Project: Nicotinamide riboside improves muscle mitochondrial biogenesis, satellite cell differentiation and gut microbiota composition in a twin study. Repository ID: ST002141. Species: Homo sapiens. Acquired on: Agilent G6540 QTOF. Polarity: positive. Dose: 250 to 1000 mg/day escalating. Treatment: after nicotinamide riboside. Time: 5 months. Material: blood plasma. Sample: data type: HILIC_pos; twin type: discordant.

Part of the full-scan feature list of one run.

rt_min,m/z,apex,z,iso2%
2.08,199.128,6.9e2,-,-
2.08,147.075,4.7e2,-,-
2.08,325.201,4.3e2,-,-
2.09,551.211,1.9e3,1,-
2.09,310.163,1.9e3,-,-
2.09,301.140,1.1e3,-,-
2.09,536.335,5.2e2,-,-
2.09,142.121,4.9e2,-,-
2.09,518.264,4.7e2,-,-
2.10,248.093,1.3e3,-,-
2.10,378.175,6.8e2,-,-
2.10,279.160,4.9e2,-,-
2.10,150.126,4.2e2,-,-
2.10,356.314,3.9e2,-,-
2.11,311.176,5.2e2,-,-
2.11,145.076,3.9e2,-,-
2.12,126.067,1.2e3,-,-
2.12,409.372,6.6e2,-,-
2.12,221.170,6.0e2,-,-
2.12,289.106,5.9e2,-,-
2.12,277.199,4.2e2,-,-
2.13,148.043,7.6e2,-,-
2.13,141.102,6.7e2,-,-
2.13,702.536,5.9e2,-,-
2.13,272.231,5.8e2,-,-
2.13,181.170,4.6e2,-,-
2.14,251.155,6.2e2,-,-
2.15,298.116,1.7e3,-,-
2.15,256.263,5.3e2,-,-
2.15,198.160,4.4e2,-,-
2.16,955.576,1.5e3,1,-
2.16,516.249,9.7e2,-,-
2.16,522.258,7.1e2,-,-
2.16,337.271,7.0e2,-,-
2.16,567.181,5.6e2,-,-
2.16,440.374,4.9e2,-,-
2.16,172.100,4.1e2,-,-
2.16,978.564,4.1e2,-,-
2.16,288.226,4.1e2,-,-
2.16,346.132,4.0e2,-,-
